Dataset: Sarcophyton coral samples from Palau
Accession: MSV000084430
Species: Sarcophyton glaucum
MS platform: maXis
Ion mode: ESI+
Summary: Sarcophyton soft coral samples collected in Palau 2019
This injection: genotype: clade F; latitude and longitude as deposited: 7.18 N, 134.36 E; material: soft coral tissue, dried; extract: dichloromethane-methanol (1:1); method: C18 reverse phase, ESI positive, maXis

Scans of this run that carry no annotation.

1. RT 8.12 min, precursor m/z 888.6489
888.6493/100 104.0805/27 482.3559/24 510.3870/22
184.0557/20 870.6334/9 511.3904/6 871.6425/6
520.5039/5 886.6261/5 483.3543/5 701.6130/4
464.3435/3 544.3123/3 572.3452/3 105.0836/3
625.4258/3 484.3630/3 492.3790/3 702.6191/3
447.2818/2 753.5087/2 885.5232/2 86.0674/2
375.2811/2 872.6425/2 71.0581/2 521.5028/2

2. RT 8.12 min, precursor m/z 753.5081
753.5076/100 467.2741/86 468.2789/45 319.2147/33
469.2807/13 751.5063/9 320.2171/8 184.0557/5
297.1337/5 750.4833/5 465.2628/3 262.1753/3
339.1847/3 361.2660/2 751.5769/2 392.2850/2
750.5428/2 161.1123/2 189.1458/2 163.1293/2
466.2566/2 750.6031/2 185.1120/2 450.2760/2

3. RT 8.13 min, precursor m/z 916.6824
916.6815/100 510.3884/48 104.0809/46 184.0560/22
511.3964/15 898.6716/9 548.5385/8 492.3768/7
899.6678/7 572.3497/6 368.0412/4 549.5442/4
86.0692/4 264.2600/3 779.4734/3 853.5596/3
914.6676/3 530.5300/3 222.0717/3 682.4707/2
491.3285/2 350.0294/2 745.6115/2 205.1035/2
512.4016/2 573.3506/2 297.2048/2 734.4865/2

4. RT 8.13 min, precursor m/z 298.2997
298.3012/100 184.8706/11 197.1176/10 102.0631/7
159.0948/7 254.2684/7 143.0651/6 296.2885/6
95.0593/6 281.1799/5 255.2775/5 119.0636/5
145.0808/4 107.0584/4 134.0434/4 253.1871/4
192.8919/4 111.0525/4 145.0463/4 81.0407/4

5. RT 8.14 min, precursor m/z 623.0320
623.0319/100 540.0040/93 477.9857/38 558.0151/30
475.9899/21 393.9646/20 455.9828/17 413.9714/13
415.9675/13 331.9445/11 541.0071/9 351.9529/8
339.1848/7 457.9799/6 289.9327/6 269.9254/4
373.9591/4 353.9495/4 559.0158/4 329.9481/4

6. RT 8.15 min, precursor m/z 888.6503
888.6484/100 104.0813/43 184.0548/22 482.3574/20
510.3917/19 511.3950/8 483.3592/7 870.6165/6
886.6289/6 520.5061/5 871.6433/5 544.3214/4
264.2574/4 572.3447/4 464.3442/3 701.6161/3
502.4968/3 871.6030/3 492.3851/3 86.0677/2
105.0831/2 368.0427/2 465.3462/2 81.0396/2
200.9370/2 702.6039/2 154.9897/2 522.5196/2

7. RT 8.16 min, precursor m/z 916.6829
916.6819/100 510.3892/63 104.0806/47 184.0546/23
511.3888/15 548.5376/12 898.6774/11 572.3414/7
492.3788/6 899.6783/6 512.3882/5 368.0440/5
228.1830/4 166.0408/4 900.6621/4 530.5289/3
590.3564/3 159.0949/3 429.2774/2 109.0792/2
141.1410/2 573.3475/2 626.4355/2 914.6690/2
854.5912/2 253.2813/2 407.3012/2 621.4019/2

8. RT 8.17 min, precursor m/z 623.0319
623.0316/100 540.0038/87 477.9860/34 558.0141/28
475.9902/21 393.9652/18 455.9830/18 415.9668/12
413.9704/12 541.0065/10 331.9447/9 351.9525/6
289.9313/6 457.9796/6 373.9569/4 395.9582/4
353.9484/4 478.9827/4 329.9496/4

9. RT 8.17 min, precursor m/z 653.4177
367.1808/100 653.4177/37 368.1841/24 309.2087/3
369.1875/3

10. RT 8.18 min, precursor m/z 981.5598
981.5603/100 679.3336/7 705.3502/3 680.3386/2
819.4992/1 706.3502/1 681.3382/1 333.2323/1

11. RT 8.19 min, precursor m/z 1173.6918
1173.6963/100 981.5681/16 1171.6719/10 982.5622/10
653.4183/6 654.4243/5 367.1847/4 857.4942/4
858.4904/4 683.3958/4 541.3671/4 359.1708/3
301.1366/3 398.1854/3 860.4560/3 846.4523/3
469.3547/3 609.4371/3 175.0970/3 1003.5544/3
184.0587/3 185.0881/3 1019.4838/3 537.3768/3
556.3912/3

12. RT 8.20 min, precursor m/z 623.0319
623.0319/100 540.0038/79 477.9854/31 558.0153/24
455.9839/17 393.9631/16 475.9903/16 415.9669/11
413.9713/10 541.0079/8 331.9445/8 351.9518/6
457.9780/5 339.1835/5 289.9312/4 395.9614/4
290.9170/3

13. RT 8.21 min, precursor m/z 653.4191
367.1803/100 653.4178/34 368.1826/21 651.4061/8
353.1995/4 323.1837/3 365.1619/3 353.1622/3
159.0978/3 369.1939/3 355.1796/3 84.9995/3
309.2128/3 532.4626/3 95.0599/2 283.2567/2
339.1809/2 147.0967/2

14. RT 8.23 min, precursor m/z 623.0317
623.0316/100 540.0047/77 477.9858/27 558.0148/25
455.9833/14 475.9911/14 393.9643/13 413.9723/11
415.9675/10 331.9441/9 541.0090/8 351.9528/6
289.9322/6 353.9471/5 457.9814/4 339.1850/4
478.9839/4

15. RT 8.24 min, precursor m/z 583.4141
145.0801/100 157.0810/82 171.0982/67 119.0629/63
209.1161/63 173.1127/54 159.0962/52 183.0982/52
143.0633/48 199.1309/46 249.1494/46 275.1677/44
261.1499/43 169.0808/41 107.0593/41 181.0857/40
195.0983/40 247.1352/39 235.1325/39 207.0992/38
147.0953/36 131.0615/36 155.0639/35 221.1187/34
133.0783/34 185.1137/32 283.1940/31 233.1181/30

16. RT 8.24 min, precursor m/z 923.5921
923.5894/100 473.3234/16 922.0255/11 864.5783/10
474.3256/9 863.5806/9 919.6489/9 501.2438/8
625.4445/8 135.0940/7 184.0548/7 723.5811/7
502.2456/6 500.4753/6 920.7638/6 459.2535/6
921.7714/5 920.6127/5 153.0676/5 781.4644/4
903.5612/4 921.6010/4 242.9300/4 476.1481/4
920.5586/4

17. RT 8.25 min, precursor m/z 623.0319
623.0313/100 540.0047/91 477.9855/36 558.0152/29
393.9641/22 475.9904/21 455.9833/19 415.9673/13
331.9436/11 413.9710/11 541.0055/10 351.9516/7
339.1825/6 289.9327/6 457.9779/6 373.9556/5
478.9835/5 290.9163/4 353.9472/4 559.0198/4
329.9495/4

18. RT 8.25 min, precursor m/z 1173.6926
1173.6925/100 857.4869/24 858.4894/14 859.4960/4
860.4920/1 587.5457/1 1171.6879/1 625.4288/1

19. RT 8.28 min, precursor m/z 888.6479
888.6466/100 104.0812/56 482.3595/34 184.0549/31
510.3908/26 870.5910/15 511.3974/11 572.3469/8
701.6108/8 886.6273/8 483.3605/6 105.0846/6
871.6332/6 520.4997/5 702.6138/5 544.3198/4
512.3997/4 86.0670/4 553.2853/3 872.5912/3
492.3747/3 132.0789/3 703.6125/3 405.2833/2
626.4211/2 689.4997/2 465.3547/2 154.9923/2

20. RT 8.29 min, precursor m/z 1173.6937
1173.6926/100 857.4813/19 858.4919/5 140.0446/5
471.2523/5 1171.6639/5 625.4346/5 837.5394/4
579.2750/4 807.4854/3 184.8659/3 746.4055/3
226.9326/3 372.1912/3 269.2144/3 347.1993/3

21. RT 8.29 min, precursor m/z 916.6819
916.6804/100 510.3879/52 184.0545/35 104.0807/34
511.3938/20 898.6659/9 572.3477/8 548.5378/7
899.6713/5 914.6413/4 590.3508/4 530.5271/4
401.2349/4 914.7482/3 912.7284/3 407.2905/3
900.6737/3 913.8339/3 546.5239/3 549.5490/3
782.4727/2 258.9600/2 351.2207/2 339.1936/2
369.0491/2 343.1801/2 914.5143/2 166.0451/2

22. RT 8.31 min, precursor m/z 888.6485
888.6469/100 104.0810/37 510.3868/25 482.3598/19
184.0542/15 870.5990/12 871.6038/9 701.6057/7
886.6202/6 483.3629/6 572.3477/5 132.0806/5
511.3874/4 702.6138/4 520.5049/4 105.0841/3
544.3253/3 492.3778/3 625.4177/3 314.1721/2
719.6109/2 545.3217/2 751.4951/2 133.0803/2
464.3494/2 154.9890/2 624.5200/2 433.3137/2

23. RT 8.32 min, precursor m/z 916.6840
916.6819/100 510.3883/60 104.0804/50 184.0553/17
511.3911/13 572.3506/11 781.4683/10 548.5353/7
898.6680/7 590.3526/6 105.0853/6 492.3865/5
782.4835/4 899.6738/4 625.4169/3 512.3997/3
745.5652/3 368.0318/3 175.0939/2 914.6705/2
253.1822/2 147.0949/2 591.3522/2 332.0209/2
897.5683/2 340.1879/2 281.1711/2 575.3376/2

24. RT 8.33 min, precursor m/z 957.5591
957.5599/100 681.3478/6 679.3329/5 680.3314/2
682.3482/1 795.4991/1 625.4298/1 955.5878/1
339.1864/1 683.3527/1

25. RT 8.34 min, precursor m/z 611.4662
611.4665/100 335.2513/44 333.2343/37 259.1920/34
135.0945/30 175.1295/29 161.1105/27 241.1813/27
159.0964/26 357.1969/22 133.0783/19 121.0781/19
593.4619/17 119.0593/16 337.2667/16 173.1135/16
107.0619/15 163.1283/15 519.4156/15 257.1794/14
109.0756/14 594.4551/13 243.2001/12 149.1111/12
147.0968/12 145.0803/11 336.2513/11 608.6658/10

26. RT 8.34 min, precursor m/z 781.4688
781.4681/100 779.5004/9 184.0562/8 361.2654/6
341.1993/5 778.6785/4 196.0618/4 466.3333/4
105.0425/4 450.2737/4 339.1828/4 353.1946/3
641.4080/3 763.4502/3 109.0745/3 778.4821/3
301.2083/3 140.0455/3 345.2112/3 522.5167/3
178.0972/3 723.5316/3 527.3575/3 613.5406/3

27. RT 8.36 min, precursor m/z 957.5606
957.5593/100 679.3304/6 681.3483/4 655.3281/2
682.3547/2 795.5090/2 680.3324/1 390.0284/1
705.3520/1 955.5923/1 347.0887/1 683.3500/1
91.0114/1 796.5093/1 519.2838/1 520.3035/1
163.1295/1 641.4120/1 339.1777/1 341.1896/1

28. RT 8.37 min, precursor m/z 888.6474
888.6474/100 104.0806/48 510.3871/33 482.3606/31
184.0555/20 483.3569/12 870.5962/12 886.6062/12
701.6089/10 511.3902/9 871.6348/6 702.6151/6
572.3465/4 375.2863/4 492.3759/3 872.6057/3
407.2861/3 573.3494/3 520.5072/3 132.0799/3
464.3578/3 485.3474/3 105.0449/3 553.3004/2
512.3974/2 185.0578/2 127.1252/2 885.5373/2

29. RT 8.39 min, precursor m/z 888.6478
888.6478/100 104.0814/37 510.3893/28 482.3559/23
184.0556/23 870.5929/11 886.6073/11 483.3595/10
701.6077/9 702.6124/8 511.3872/8 871.6118/6
544.3145/6 105.0855/6 86.0698/4 520.5103/4
572.3435/4 872.6439/4 873.6136/3 521.5189/3
683.6133/2 512.3970/2 346.1617/2 154.9874/2
132.0798/2 222.0762/2 140.0458/2 685.6369/2

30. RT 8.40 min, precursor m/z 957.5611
957.5596/100 655.3254/5 390.0240/3 184.0534/2
705.3522/2 682.3444/2 955.6328/2 627.4371/2
656.3367/2 339.1894/1 184.8702/1 681.3447/1
955.5497/1 954.5812/1 901.5522/1 647.2303/1
639.4022/1 361.2637/1 955.8036/1 419.2465/1
953.5815/1 309.2332/1 955.4889/1 307.2288/1
607.2584/1 451.2522/1 155.0658/1 903.9449/1

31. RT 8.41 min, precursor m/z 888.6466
888.6473/100 104.0805/49 510.3890/29 184.0557/27
482.3579/23 511.3901/14 886.6133/9 701.6099/9
870.5961/8 483.3627/8 492.3770/6 132.0813/5
544.3204/5 702.6104/5 871.6083/5 520.4993/4
572.3451/4 253.2785/3 86.0685/3 872.5927/3
105.0846/3 124.9780/2 484.3465/2 375.2786/2
216.9069/2 653.4172/2 207.9801/2 367.3089/2

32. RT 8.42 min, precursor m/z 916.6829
916.6824/100 510.3903/44 104.0808/41 184.0556/17
511.3923/13 898.6812/11 548.5363/7 105.0860/5
590.3572/4 572.3500/4 530.5258/4 368.0457/4
367.3097/3 149.0799/3 512.3947/3 654.4162/3
145.0802/3 513.3433/3 285.2113/3 433.2987/3
492.3801/3 747.6114/3 914.5563/3 350.0272/2
914.6545/2 914.7518/2 549.5458/2 390.9781/2

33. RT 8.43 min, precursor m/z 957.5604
957.5581/100 955.6067/13 679.3370/9 653.4151/8
339.1878/6 641.4155/6 954.6091/6 615.4673/6
639.3961/5 795.5114/5 390.0249/5 643.4559/5
625.4376/5 667.4191/4 335.2534/4 938.6336/4
325.1342/4 189.1453/4 655.3489/4 882.6182/4
359.2221/4 389.1916/4 381.1853/4 655.4102/4
614.4509/4 654.4347/4 901.5868/4

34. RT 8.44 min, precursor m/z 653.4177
653.4174/100 367.1804/40 368.1836/8 353.1666/4
369.1871/2 339.1845/2 651.4064/2 650.4153/1
651.4520/1 325.2082/1 341.1956/1 355.1834/1
415.2040/1 532.4677/1 179.0910/1 117.0481/1
527.4583/1 147.0969/1 107.0602/1 309.2084/1
354.2011/1 651.3324/1

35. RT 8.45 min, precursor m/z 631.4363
504.4752/100 629.4399/70 628.4423/66 179.0887/58
486.4597/52 262.2401/45 631.4391/40 505.4815/29
487.4606/29 613.4205/28 377.2417/21 339.1813/21
266.2372/20 375.2087/15 340.1919/15 184.8705/13
203.1292/13 373.1917/12 133.0798/12 395.2481/11
611.4445/11 263.2429/11 329.2296/11 327.1853/10
355.1830/10 219.1208/9 143.0625/9 173.1134/9

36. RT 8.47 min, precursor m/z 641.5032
516.4762/100 498.4637/68 517.4796/36 260.2234/31
499.4658/23 334.3027/20 518.4885/17 500.4768/16
388.1980/12 339.1838/9 123.0928/9 262.2401/8
502.4959/8 520.5042/8 109.0750/8 264.2552/7
280.2523/7 95.0580/6 81.0403/6 355.1810/6
243.1962/6 639.4020/6 335.3048/5 332.2852/5
261.2295/5 519.4949/4 623.4924/4 501.4883/4

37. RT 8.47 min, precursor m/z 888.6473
888.6468/100 104.0810/48 482.3581/26 184.0551/23
510.3917/23 701.6135/15 483.3613/10 511.3938/10
870.6051/10 886.6190/9 871.6005/7 702.6201/6
573.3586/4 464.3503/4 685.4704/4 572.3477/3
375.2797/3 105.0854/3 544.3098/3 462.3235/3
132.0787/3 329.2378/3 512.4019/3 86.0701/3
492.3784/3 886.5142/3 71.0544/2 368.0472/2

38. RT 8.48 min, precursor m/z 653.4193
653.4166/100 367.1812/33 353.2008/24 339.1864/18
526.4583/17 544.4776/14 651.4282/12 365.1688/11
341.2026/11 651.4916/10 147.9923/10 545.4769/10
353.1671/9 525.4962/9 131.0624/8 368.1809/8
356.1857/7 135.0926/7 357.1589/7 119.0588/7
369.1939/6 145.0795/6 223.0798/6 650.5490/6
650.4634/6 337.1939/6 375.2263/6 193.0636/6

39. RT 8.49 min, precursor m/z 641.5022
516.4745/100 498.4645/73 260.2243/42 517.4774/37
499.4681/27 334.3001/22 109.0756/13 500.4754/13
518.4861/13 123.0931/12 262.2388/10 261.2249/10
95.0580/9 243.1960/7 280.2530/6 264.2539/6
502.4928/6 332.2847/6 335.3042/5 520.5035/5
81.0412/5 97.0749/5 623.4897/5 388.1944/4
126.0072/4 159.0963/3 96.0545/3 107.0602/3

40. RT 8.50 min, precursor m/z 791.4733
791.4736/100 517.2733/14 515.2621/13 184.0548/5
516.2628/5 518.2772/4 625.4206/2 789.5087/2
243.0703/1 629.4214/1 361.2269/1 184.8739/1
732.4733/1 509.2873/1 519.2684/1 333.2372/1
788.5734/1 297.1790/1 731.4633/1 339.1853/1
493.2668/1 133.0789/1 159.0984/1 739.4462/1
141.0311/1 97.0754/1 386.1909/1

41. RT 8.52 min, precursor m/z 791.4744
791.4735/100 515.2598/17 517.2748/16 518.2770/5
516.2615/5 184.0547/2 243.0709/1 789.5154/1
85.0006/1 133.0783/1 333.2322/1 91.0122/1
161.1106/1 185.0228/1 109.0755/1 119.0616/1
519.2764/1 127.0162/1

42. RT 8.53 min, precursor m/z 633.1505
633.1503/100 505.4794/8 486.4693/7 487.4648/6
335.2476/6 631.4406/6 262.2393/5 179.0875/4
119.0612/4 355.1754/3 630.4496/3 183.0999/3
504.4759/3 145.0783/3 147.0959/3 175.1313/3
131.0635/3 266.2356/2 257.1807/2 506.4884/2
286.9846/2 488.4569/2 135.0950/2 355.0563/2
169.0789/2 248.2216/2 121.0774/2 173.0385/2

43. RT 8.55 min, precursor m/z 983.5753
983.5753/100 681.3482/7 705.3459/3 682.3484/3
335.2484/1 821.5194/1 706.3510/1 365.0987/1
347.0908/1

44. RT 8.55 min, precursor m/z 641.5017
516.4759/100 498.4640/80 517.4789/45 260.2246/37
499.4662/34 518.4904/27 638.4858/23 334.3007/23
500.4793/21 335.2476/16 336.2519/16 262.2390/15
502.4944/14 520.5113/12 280.2493/12 145.0802/12
286.2123/11 123.0929/10 261.2279/10 264.2571/10
109.0751/10 95.0575/9 243.1953/8 639.4874/8
161.1116/8 501.4804/7 135.0940/7 131.0639/7

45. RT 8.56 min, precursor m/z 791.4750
791.4724/100 184.0544/25 788.5723/16 515.2604/10
789.5191/10 517.2773/9 787.5777/6 509.2814/6
518.2816/5 653.4079/5 367.1782/5 109.0739/5
510.2899/4 447.2455/4 127.0542/3 625.4149/3
753.5248/3 429.2588/3 361.2339/3 322.9284/3
147.0969/2 277.0865/2 771.5003/2

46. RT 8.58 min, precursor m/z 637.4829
335.2492/100 637.4806/75 516.4742/51 498.4616/33
285.2084/31 267.1986/29 243.1972/27 201.1471/22
161.1131/22 131.0628/22 336.2508/22 260.2234/21
187.1309/21 635.1476/20 359.2535/20 173.1138/19
159.0958/19 93.0428/18 171.0974/17 135.0925/17
121.0778/17 163.1285/17 145.0798/16 634.1537/15
109.0748/15 95.0577/14 119.0616/13 107.0597/12

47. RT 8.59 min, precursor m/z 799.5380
184.0543/100 335.2490/93 104.0809/27 336.2511/22
201.1486/17 107.0607/16 132.0774/16 359.2542/14
135.0944/13 285.2069/13 163.1261/13 161.1123/13
243.2003/12 286.2137/12 261.2091/11 173.1121/11
121.0772/10 131.0630/9 637.4843/9 797.6406/8
510.2812/8 133.0788/8 267.1991/8 177.1451/7
187.1272/7 737.5423/7 337.2573/6 185.0578/6

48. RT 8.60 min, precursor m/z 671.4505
671.4504/100 355.1811/19 611.4282/14 415.2040/7
612.4326/6 356.1838/4 373.1920/3 546.5217/2
528.5095/2 262.2411/2 416.2072/1 547.5229/1
329.1648/1 529.5148/1 337.1684/1 357.1864/1
374.1932/1 187.0928/1 613.4312/1 189.1112/1
315.1891/1 669.4282/1 213.1099/1 231.1219/1
308.2856/1

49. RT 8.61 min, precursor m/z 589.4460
315.1860/100 297.1740/72 213.1116/70 231.1235/43
197.0785/28 279.1622/25 187.0939/24 333.1967/23
195.0995/23 587.5487/22 316.1907/21 171.0969/20
169.0814/19 185.1137/19 191.0896/16 215.0908/15
253.1455/14 269.1772/14 203.1273/14 298.1770/14
137.0740/14 214.1137/14 185.0768/13 189.1096/13
271.1573/11 223.0969/11 147.0595/11 127.0514/11

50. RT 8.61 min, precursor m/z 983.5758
983.5764/100 681.3420/10 671.4407/5 693.4297/5
705.3446/4 625.4172/4 682.3486/3 980.6251/2
922.6006/2 981.5719/2 782.4946/2 377.1496/2
325.2117/2 611.4286/2 587.5540/2 709.2444/2
793.3840/1 821.5327/1 371.1685/1

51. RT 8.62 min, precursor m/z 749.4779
749.4777/100 339.1847/30 184.0549/22 433.2676/13
340.1877/8 434.2709/5 633.4069/2 389.1213/2
185.0585/2 611.4246/2 747.4793/2 466.2604/1
747.5565/1 465.2547/1 746.4966/1 285.2100/1
479.1099/1 285.2333/1 693.4333/1 371.1032/1
694.4337/1 391.1115/1 409.1275/1 407.1313/1
377.1618/1 706.5008/1 333.2034/1 435.2742/1
